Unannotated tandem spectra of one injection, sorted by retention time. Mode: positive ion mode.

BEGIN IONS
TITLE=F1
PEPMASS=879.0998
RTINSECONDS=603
151.079 6
157.121 11
175.129 6
217.109 8
236.162 6
313.202 7
429.283 10
515.330 7
649.243 7
661.464 6
667.454 7
680.448 7
855.592 12
856.605 14
874.602 8
875.104 12
875.571 6
876.109 11
876.614 15
876.650 19
877.118 15
879.096 100
END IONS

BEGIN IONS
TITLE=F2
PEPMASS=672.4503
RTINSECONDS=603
81.031 4
157.102 4
175.136 4
186.135 4
337.103 4
349.260 5
365.143 6
444.267 4
445.260 5
503.316 5
646.929 4
668.085 5
668.131 14
668.459 34
668.794 100
669.126 55
669.449 14
669.800 6
669.949 13
670.126 5
670.455 30
670.532 4
END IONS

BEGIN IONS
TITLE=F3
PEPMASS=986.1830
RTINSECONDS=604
81.029 30
87.043 73
99.079 42
101.095 25
115.073 33
117.090 65
157.119 35
175.133 34
186.123 39
203.128 28
215.144 36
233.174 38
244.165 26
505.335 27
563.381 28
621.418 39
679.461 53
737.501 27
795.544 33
853.591 31
911.633 29
986.185 100
END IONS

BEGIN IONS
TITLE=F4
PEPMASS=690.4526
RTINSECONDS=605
117.090 11
162.912 11
176.792 10
325.226 10
364.254 17
532.354 10
643.432 13
667.451 76
667.557 10
667.791 100
668.121 77
668.204 14
668.458 38
668.797 17
686.426 11
686.799 39
687.142 51
687.384 13
687.462 61
687.812 32
688.438 11
690.462 44
END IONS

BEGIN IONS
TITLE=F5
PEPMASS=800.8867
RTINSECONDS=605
87.042 100
117.090 93
175.130 43
194.043 35
248.150 39
261.171 44
313.201 58
320.221 40
444.289 42
588.395 35
668.127 34
707.471 35
727.034 33
783.561 45
783.869 65
792.046 47
797.027 34
797.522 74
798.198 63
798.861 38
799.027 39
800.882 83
END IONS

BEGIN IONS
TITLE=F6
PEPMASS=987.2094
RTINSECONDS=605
87.043 13
99.080 7
117.090 6
175.131 5
233.173 5
389.254 6
447.299 5
505.332 9
561.359 5
563.377 8
621.420 9
679.462 13
737.499 10
738.499 5
795.541 12
796.544 7
853.585 9
912.630 6
984.211 7
984.730 12
985.233 9
987.206 100
END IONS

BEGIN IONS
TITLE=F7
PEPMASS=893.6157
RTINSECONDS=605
87.041 9
117.088 20
173.120 5
200.102 6
212.798 5
229.142 7
302.205 5
316.193 7
337.096 7
464.249 5
467.310 5
544.399 5
785.530 8
800.511 8
814.566 7
864.235 6
890.084 11
890.640 6
890.935 8
891.150 10
891.649 18
893.622 100
END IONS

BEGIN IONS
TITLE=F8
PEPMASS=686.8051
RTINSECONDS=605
81.030 12
99.077 22
157.122 10
207.110 10
233.172 9
305.257 11
365.140 11
517.724 12
663.878 9
667.454 100
667.791 72
668.103 17
668.132 25
668.460 30
679.454 10
680.484 11
680.985 10
684.433 11
684.477 15
685.056 9
685.138 10
686.803 82
END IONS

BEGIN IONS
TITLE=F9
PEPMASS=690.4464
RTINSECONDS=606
99.076 10
244.167 10
255.236 10
293.204 11
329.184 12
337.105 13
363.915 11
667.454 100
667.703 10
667.789 65
668.123 77
668.455 51
686.454 12
686.787 56
687.132 59
687.189 11
687.426 27
687.463 40
687.801 39
688.142 16
688.444 29
690.444 33
END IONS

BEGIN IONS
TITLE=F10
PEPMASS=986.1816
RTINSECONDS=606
87.042 40
99.080 17
115.074 15
117.088 24
447.294 22
505.330 23
563.377 24
621.421 30
622.423 20
679.458 25
680.464 18
737.496 43
795.542 26
796.545 29
853.576 18
911.633 21
965.660 26
966.158 16
969.672 16
983.693 16
984.207 21
986.184 100
END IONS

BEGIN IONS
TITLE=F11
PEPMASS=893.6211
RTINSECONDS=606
81.029 6
99.079 6
117.091 7
175.133 5
206.137 5
354.238 5
361.870 5
365.138 9
409.815 5
447.305 5
525.823 5
554.377 5
618.767 5
783.874 6
815.057 5
841.922 11
872.604 5
889.799 5
890.607 6
891.134 15
891.649 22
893.620 100
END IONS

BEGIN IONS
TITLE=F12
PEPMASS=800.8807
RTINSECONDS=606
87.038 24
117.088 21
200.124 24
203.121 26
255.065 18
304.197 16
306.171 16
337.101 40
365.119 30
417.246 29
457.276 22
485.281 16
498.271 16
654.928 18
765.509 18
786.605 16
795.537 17
797.601 22
797.839 18
798.529 18
799.366 33
800.882 100
END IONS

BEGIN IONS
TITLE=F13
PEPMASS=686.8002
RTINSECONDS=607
117.089 12
157.107 10
233.177 14
447.290 15
466.813 8
487.327 11
505.328 11
516.353 10
579.924 8
667.458 43
667.565 8
667.789 35
667.997 7
668.061 7
668.135 24
668.455 9
683.436 12
684.460 11
684.945 9
684.972 8
685.160 7
686.800 100
END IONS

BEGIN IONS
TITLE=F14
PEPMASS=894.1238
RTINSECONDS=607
115.077 7
157.125 11
233.180 7
284.873 8
351.238 7
393.231 8
398.685 7
410.938 8
452.280 8
621.418 7
667.779 10
815.556 11
841.591 10
859.060 7
890.308 7
890.766 8
891.071 7
891.142 31
891.409 7
891.652 19
892.151 19
894.121 100
END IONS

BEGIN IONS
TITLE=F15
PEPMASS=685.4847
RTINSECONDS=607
117.089 37
157.101 17
225.155 19
229.146 19
320.192 18
321.347 20
337.104 19
390.250 20
447.297 22
467.322 19
505.380 18
562.376 21
598.106 17
619.369 20
647.365 22
667.452 49
667.786 100
668.132 33
679.461 33
682.450 19
683.431 44
683.944 29
END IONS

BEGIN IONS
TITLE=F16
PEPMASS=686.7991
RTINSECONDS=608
99.077 6
115.074 10
117.089 12
118.094 7
157.122 9
175.134 8
244.167 6
267.175 7
285.854 6
305.864 8
343.896 6
389.266 6
403.238 8
445.260 6
447.319 6
466.320 8
505.338 6
667.461 16
667.789 31
668.135 11
684.483 9
686.806 100
END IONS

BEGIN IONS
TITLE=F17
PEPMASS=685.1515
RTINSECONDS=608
99.080 40
101.096 33
157.098 46
175.134 28
215.144 36
248.161 50
273.189 43
337.105 36
363.915 48
467.305 24
505.332 30
563.361 39
621.430 22
667.456 37
667.819 28
677.435 27
679.463 39
683.446 37
685.156 100
END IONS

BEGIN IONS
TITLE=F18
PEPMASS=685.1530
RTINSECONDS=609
87.043 72
99.077 77
117.089 74
175.128 43
195.147 53
247.823 55
267.179 62
344.896 53
363.238 46
363.916 58
366.138 59
367.140 69
389.246 46
438.289 57
447.291 57
467.311 100
505.326 63
667.454 62
667.794 56
677.444 57
679.464 88
685.154 72
END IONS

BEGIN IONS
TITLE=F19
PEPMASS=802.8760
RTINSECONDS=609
87.043 12
101.073 12
117.094 14
157.124 12
233.180 10
337.098 17
373.255 12
481.299 15
597.390 10
667.796 11
759.516 10
777.538 10
783.552 17
783.891 12
786.864 12
793.305 10
800.049 14
800.555 39
800.882 55
801.046 12
801.227 68
802.883 100
END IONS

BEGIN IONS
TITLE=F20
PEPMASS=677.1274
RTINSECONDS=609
81.030 2
117.093 4
157.119 4
215.141 2
257.158 3
287.183 2
327.081 2
337.104 53
338.108 8
365.134 100
366.137 19
495.252 2
496.329 3
525.360 3
551.332 2
631.408 4
663.444 2
673.475 2
674.466 2
675.451 3
675.489 4
677.118 10
END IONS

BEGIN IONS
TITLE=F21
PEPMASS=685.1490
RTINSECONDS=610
87.046 31
99.079 60
101.095 48
108.089 38
117.088 79
233.174 51
267.181 98
306.210 49
325.217 42
344.897 37
366.140 79
409.265 44
505.336 44
563.383 51
603.406 35
608.424 34
667.451 50
667.794 45
679.464 31
683.434 39
683.475 41
685.156 100
END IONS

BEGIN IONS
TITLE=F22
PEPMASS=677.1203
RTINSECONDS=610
99.078 2
117.091 4
175.136 3
229.143 2
337.038 3
337.106 46
338.106 6
365.137 100
366.139 20
367.138 5
383.136 2
409.770 2
423.761 2
466.311 2
496.337 2
505.340 4
611.410 2
631.386 2
673.458 4
675.133 2
675.467 6
677.121 15
END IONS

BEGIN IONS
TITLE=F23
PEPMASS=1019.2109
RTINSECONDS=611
87.042 5
117.090 7
175.132 3
389.251 3
621.404 3
679.471 3
686.460 3
737.518 4
738.487 3
989.620 3
989.694 5
994.660 3
1015.222 10
1015.651 5
1015.728 9
1016.234 7
1016.719 11
1017.048 3
1017.225 8
1017.546 5
1017.693 42
1019.211 100
END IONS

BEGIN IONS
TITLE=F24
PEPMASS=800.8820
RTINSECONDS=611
81.030 16
87.044 64
99.079 20
117.088 30
175.132 27
203.127 20
229.143 16
337.108 18
439.659 20
475.545 15
531.352 16
539.844 16
708.464 22
742.488 24
744.129 15
748.503 15
759.522 16
797.522 26
797.656 18
798.565 19
799.250 26
800.894 100
END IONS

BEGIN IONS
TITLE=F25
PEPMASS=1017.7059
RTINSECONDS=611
117.089 17
429.291 6
447.296 6
505.332 5
540.965 5
737.511 5
738.517 5
795.555 5
851.549 5
853.584 13
912.646 6
967.339 6
968.171 5
981.175 5
989.690 5
990.200 6
1014.250 9
1015.211 15
1015.717 21
1016.056 6
1016.154 5
1017.695 100
END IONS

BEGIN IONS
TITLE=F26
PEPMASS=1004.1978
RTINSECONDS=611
87.041 8
101.072 8
157.107 7
337.104 54
338.105 12
591.879 8
680.456 7
685.431 9
686.443 7
765.492 9
777.532 10
795.542 12
851.644 7
854.585 9
906.544 7
956.700 7
981.169 9
981.681 11
1000.746 7
1001.222 9
1001.694 20
1004.194 100
END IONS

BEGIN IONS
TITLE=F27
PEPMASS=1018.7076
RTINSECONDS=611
87.040 5
117.089 5
157.122 3
255.162 3
313.202 2
505.332 3
621.407 3
737.495 3
738.522 3
793.528 2
795.547 4
853.601 4
854.581 3
911.633 3
989.684 3
1015.155 3
1015.210 13
1015.716 8
1016.122 3
1016.231 15
1016.722 17
1018.702 100
END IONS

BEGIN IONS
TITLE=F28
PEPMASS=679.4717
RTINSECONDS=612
81.030 3
99.078 3
115.074 3
175.127 3
244.167 3
267.175 5
337.104 55
338.106 6
365.136 100
366.140 26
367.150 4
438.276 3
525.357 3
631.403 4
663.448 4
675.968 3
676.788 17
677.123 18
677.358 3
677.409 15
677.447 19
677.790 6
END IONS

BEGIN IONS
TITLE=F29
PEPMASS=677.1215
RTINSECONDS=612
87.043 2
117.090 4
119.908 2
186.118 2
233.172 4
247.832 3
273.186 4
329.185 2
337.103 53
338.105 13
365.136 100
366.138 24
367.146 2
380.250 2
409.272 2
447.283 3
496.333 2
554.856 2
631.396 2
673.469 3
675.447 3
677.122 19
END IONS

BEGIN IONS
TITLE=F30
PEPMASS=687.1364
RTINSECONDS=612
81.029 5
87.042 4
115.073 3
117.090 8
175.130 3
186.123 4
215.145 3
233.176 4
244.165 3
247.829 3
273.186 3
305.869 3
325.219 4
447.290 4
467.308 3
505.336 3
679.465 5
684.470 5
684.804 2
685.150 9
685.435 22
687.137 100
END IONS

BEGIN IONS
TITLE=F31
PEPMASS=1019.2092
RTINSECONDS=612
87.043 7
117.092 3
175.138 3
561.348 3
563.363 2
679.466 4
738.501 2
795.548 3
911.633 3
966.659 3
969.674 3
994.671 4
995.187 5
995.678 2
1015.204 8
1015.622 3
1015.706 10
1016.220 13
1016.728 15
1017.223 8
1017.690 45
1019.208 100
END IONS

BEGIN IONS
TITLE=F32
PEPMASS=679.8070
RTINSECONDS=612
81.031 3
99.080 4
117.090 8
175.130 4
186.123 3
233.174 4
247.831 3
325.897 3
337.103 50
338.109 6
351.223 3
365.135 100
366.138 17
389.247 3
447.296 3
467.308 3
505.324 3
676.788 15
677.121 17
677.405 17
677.456 14
677.790 7
END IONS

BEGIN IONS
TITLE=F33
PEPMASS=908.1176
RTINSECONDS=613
87.042 8
99.079 8
117.092 10
199.031 6
283.254 6
313.198 7
488.335 5
553.456 5
602.399 5
805.542 5
822.047 6
864.573 5
884.601 13
885.086 9
886.111 6
903.641 6
904.130 13
904.599 6
905.136 37
905.638 19
906.130 14
908.118 100
END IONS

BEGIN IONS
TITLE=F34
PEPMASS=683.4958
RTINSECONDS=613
87.041 41
117.089 62
175.132 49
233.174 40
247.826 30
267.173 42
306.206 25
331.229 28
337.104 49
338.107 49
365.134 100
366.138 97
409.767 28
438.288 44
447.289 24
467.307 27
496.324 34
563.381 25
621.410 26
679.453 51
680.472 31
680.967 24
END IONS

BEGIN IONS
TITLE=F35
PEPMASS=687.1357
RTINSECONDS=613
81.029 5
87.043 3
99.078 3
117.090 7
157.120 2
175.130 3
215.144 3
244.166 3
267.178 3
305.873 3
325.220 2
389.248 2
467.307 2
505.338 3
525.357 2
679.466 3
680.468 2
684.466 5
684.808 4
685.145 7
685.436 17
687.136 100
END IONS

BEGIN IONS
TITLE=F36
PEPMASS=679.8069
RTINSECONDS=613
87.042 5
117.088 8
175.132 4
247.831 4
286.865 4
325.205 3
337.103 52
338.108 12
365.134 100
366.137 31
389.249 5
409.271 4
438.289 3
447.289 4
448.305 3
505.334 5
563.376 4
676.785 13
677.119 14
677.408 15
677.451 16
677.775 3
END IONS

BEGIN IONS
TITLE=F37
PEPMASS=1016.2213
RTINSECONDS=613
87.042 100
117.090 44
175.134 19
226.948 24
255.150 17
337.109 20
389.254 27
447.290 29
505.333 56
563.368 23
621.420 29
737.497 43
795.542 25
853.578 39
911.621 27
969.647 22
970.681 17
994.670 22
995.169 29
1012.737 27
1013.724 21
1016.229 98
END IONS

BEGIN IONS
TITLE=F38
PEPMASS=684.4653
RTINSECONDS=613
87.041 70
99.080 41
117.089 100
175.131 64
215.143 40
233.179 38
267.175 61
306.207 81
331.215 50
365.129 39
371.237 40
389.250 54
438.286 76
438.788 45
447.292 47
467.308 54
505.328 52
563.382 81
621.418 85
679.461 97
680.465 45
684.469 64
END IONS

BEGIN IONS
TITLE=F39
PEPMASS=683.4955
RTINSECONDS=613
81.028 28
99.079 37
117.089 51
175.129 35
186.124 30
215.140 28
233.170 33
247.829 26
286.859 27
337.106 38
338.105 54
365.134 84
366.134 100
371.243 27
409.267 27
447.289 28
467.309 39
505.334 30
563.375 33
621.417 41
679.456 39
680.465 31
END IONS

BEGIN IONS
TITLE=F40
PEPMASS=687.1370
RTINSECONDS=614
87.042 3
117.089 4
175.132 3
186.121 3
215.146 2
244.167 3
248.165 2
267.176 3
305.868 2
325.217 3
389.247 3
438.285 2
447.289 2
496.334 2
563.380 2
621.418 3
679.467 4
684.475 3
684.804 3
685.147 5
685.434 11
687.136 100
END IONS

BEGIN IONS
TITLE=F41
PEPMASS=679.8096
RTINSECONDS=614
81.030 4
99.078 6
117.090 7
175.129 7
247.832 7
302.211 4
337.104 39
338.109 9
351.226 3
365.134 100
366.139 24
438.284 4
447.292 5
467.308 5
496.330 4
525.348 3
563.379 3
621.418 3
676.787 17
677.119 19
677.414 14
677.450 17
END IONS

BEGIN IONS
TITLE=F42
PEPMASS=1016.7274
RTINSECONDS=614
81.031 14
87.041 44
99.078 14
117.090 23
175.133 18
203.127 13
417.233 12
505.331 22
563.378 15
621.420 16
679.468 15
795.535 26
853.579 22
911.625 19
969.686 21
994.672 14
995.178 18
996.174 12
1013.232 22
1014.244 15
1015.205 68
1016.737 100
END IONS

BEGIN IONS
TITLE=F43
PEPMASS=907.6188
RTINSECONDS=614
115.073 6
365.139 7
429.279 6
556.315 4
573.389 6
686.825 8
687.140 6
687.474 5
719.477 6
741.026 4
796.543 6
874.095 5
884.610 6
885.110 16
898.672 4
903.120 12
903.632 19
904.130 11
904.625 7
905.141 17
905.647 28
907.614 100
END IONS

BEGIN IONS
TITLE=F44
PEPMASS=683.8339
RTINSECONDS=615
81.030 29
87.043 49
99.079 53
117.090 68
157.102 45
175.131 38
186.124 54
215.147 35
267.177 85
338.107 33
365.136 54
366.138 67
389.253 35
409.265 29
447.293 43
467.309 35
505.331 36
563.377 49
621.420 38
663.459 54
664.457 39
679.462 100
END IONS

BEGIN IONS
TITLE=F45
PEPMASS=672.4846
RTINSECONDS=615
81.030 25
87.043 18
99.079 14
117.090 32
158.963 12
175.134 21
233.172 16
291.215 17
362.918 13
365.135 14
389.249 15
423.261 17
537.397 13
640.915 12
668.786 18
668.963 12
669.135 12
669.432 69
669.647 12
669.935 55
670.449 100
670.953 77
END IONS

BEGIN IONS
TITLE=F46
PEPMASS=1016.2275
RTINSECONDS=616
81.029 12
87.042 23
99.079 13
117.089 17
175.133 13
355.278 15
447.284 12
505.339 18
563.375 28
621.433 14
622.427 12
679.450 12
680.466 13
737.503 26
795.552 22
853.590 19
854.595 14
995.171 22
1012.742 16
1013.723 13
1014.259 17
1016.221 100
END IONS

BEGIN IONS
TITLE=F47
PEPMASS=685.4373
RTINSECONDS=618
87.042 1
99.079 1
117.090 1
157.121 1
175.132 1
186.123 1
244.169 1
247.829 1
267.177 1
305.871 1
306.205 1
409.265 1
447.297 1
467.312 1
496.330 1
505.335 1
563.375 1
621.420 1
665.459 1
679.466 1
679.814 1
685.438 100
END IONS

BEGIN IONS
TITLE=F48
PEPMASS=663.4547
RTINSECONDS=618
117.090 3
251.046 5
267.179 2
307.112 7
327.079 23
328.080 3
383.140 32
384.142 5
439.204 34
440.208 17
441.205 3
495.268 62
496.271 17
497.271 2
551.330 42
552.333 18
553.334 2
607.334 2
607.391 30
608.392 11
609.396 3
663.455 100
END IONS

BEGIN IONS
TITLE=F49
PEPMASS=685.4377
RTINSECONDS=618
87.043 1
99.079 1
117.090 1
175.133 1
186.124 1
215.147 1
233.175 1
244.166 1
247.831 1
267.177 1
305.870 1
389.256 1
409.270 1
438.291 1
447.295 1
496.332 1
505.339 1
563.376 1
621.419 1
665.462 1
679.464 2
685.438 100
END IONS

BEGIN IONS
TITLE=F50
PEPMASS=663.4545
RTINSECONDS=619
233.179 3
251.047 11
307.109 5
327.078 18
327.121 3
328.082 10
383.140 39
384.138 4
385.148 3
439.204 43
440.211 12
495.268 79
496.267 24
497.265 7
551.332 50
552.333 23
553.331 4
607.391 34
608.392 16
609.405 4
661.439 3
663.455 100
END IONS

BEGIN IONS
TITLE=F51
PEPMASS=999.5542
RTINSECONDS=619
337.105 100
338.106 16
339.113 2
685.356 1
685.438 15
686.440 6
999.549 1
END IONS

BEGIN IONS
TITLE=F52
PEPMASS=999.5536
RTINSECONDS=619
337.105 100
338.107 16
339.112 2
685.433 11
686.438 9
687.434 1
999.550 2
END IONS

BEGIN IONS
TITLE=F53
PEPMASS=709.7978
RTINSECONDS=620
117.089 7
329.189 5
365.135 100
366.140 24
367.142 5
439.207 5
495.269 6
607.404 5
663.456 6
686.803 58
687.134 63
687.467 48
687.805 17
688.139 8
688.480 6
706.143 21
706.478 23
706.695 4
706.829 11
707.441 4
707.493 16
707.534 6
END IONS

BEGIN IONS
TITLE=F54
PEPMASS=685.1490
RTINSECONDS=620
99.079 45
101.095 35
117.089 61
175.133 40
186.123 41
233.173 40
244.165 36
247.828 47
267.175 66
305.872 48
306.209 45
325.218 48
389.251 33
409.266 35
438.289 39
447.293 40
467.305 34
505.334 38
621.416 55
664.454 34
679.465 71
685.149 100
END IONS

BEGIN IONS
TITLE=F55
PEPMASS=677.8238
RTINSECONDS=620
117.089 20
247.830 19
327.075 10
337.104 47
365.135 100
366.138 20
380.247 12
383.137 9
389.249 9
439.200 18
447.287 10
467.305 20
495.265 25
496.323 8
505.327 13
525.348 12
551.327 18
552.333 11
563.374 9
607.389 18
663.453 51
664.457 18
END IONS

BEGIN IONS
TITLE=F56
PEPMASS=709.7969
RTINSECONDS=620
305.204 3
337.104 7
365.048 3
365.133 100
366.138 23
367.137 5
439.198 3
496.345 3
554.868 3
607.389 3
662.548 3
686.445 5
686.803 46
687.141 56
687.471 28
687.806 12
688.123 5
706.143 17
706.496 20
706.816 12
707.138 4
707.488 12
END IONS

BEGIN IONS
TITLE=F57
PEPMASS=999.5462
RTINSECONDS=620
117.090 1
233.172 1
337.103 100
337.935 1
338.106 20
339.112 3
341.234 1
685.435 15
686.442 6
687.462 2
996.354 1
996.728 1
999.556 2
END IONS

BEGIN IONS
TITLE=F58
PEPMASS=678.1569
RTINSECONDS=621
81.030 9
117.089 13
175.132 11
186.125 9
215.147 10
247.827 11
305.870 9
337.103 38
338.109 10
365.135 100
366.139 17
380.246 9
383.142 13
438.291 14
439.203 13
447.288 9
467.306 11
495.263 19
551.326 17
563.377 8
607.389 9
663.452 36
END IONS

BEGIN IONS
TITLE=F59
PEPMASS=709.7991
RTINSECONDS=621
99.079 3
117.088 4
158.963 5
365.134 100
366.138 34
367.135 8
375.230 3
648.185 3
665.479 3
686.802 32
687.138 55
687.472 31
687.804 22
688.140 9
705.806 8
705.953 4
706.146 23
706.476 21
706.810 17
707.150 6
707.411 8
707.464 5
END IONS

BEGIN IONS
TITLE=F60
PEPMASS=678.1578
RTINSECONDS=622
99.079 8
117.091 13
175.132 9
244.167 9
247.830 16
267.177 17
273.187 9
337.105 34
338.105 9
365.136 100
366.140 17
380.248 9
389.249 8
409.265 9
438.288 11
447.292 8
467.311 8
495.269 12
551.331 9
607.393 9
663.452 34
664.458 8
END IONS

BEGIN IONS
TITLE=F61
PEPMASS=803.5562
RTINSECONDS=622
101.072 13
117.090 12
143.079 13
175.133 19
226.943 11
233.174 9
371.242 17
389.263 10
496.828 18
583.895 11
686.803 14
687.469 10
735.473 9
795.555 23
799.553 11
800.541 44
800.888 13
801.224 34
801.564 42
801.655 13
801.905 30
803.559 100
END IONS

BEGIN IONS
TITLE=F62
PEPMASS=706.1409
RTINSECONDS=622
85.107 3
87.048 4
186.126 5
226.945 3
325.209 3
338.025 3
343.899 3
365.085 7
365.136 100
366.140 24
367.142 3
389.253 4
686.807 23
687.139 35
687.465 24
687.804 5
688.151 7
702.496 3
702.989 4
703.623 4
703.836 4
704.504 6
END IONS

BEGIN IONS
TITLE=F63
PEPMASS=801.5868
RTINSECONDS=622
87.042 84
117.093 62
215.145 84
273.181 84
285.167 58
329.244 58
371.244 72
383.266 76
467.302 57
679.481 64
687.476 91
787.205 54
797.593 74
798.908 75
799.234 78
799.485 63
799.521 59
799.567 100
799.900 61
END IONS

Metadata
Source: Homo sapiens
Instrument: maXis
Run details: material: feces
Title: Danone fermentation study
Keywords: fecal, fermentation, fermented foods
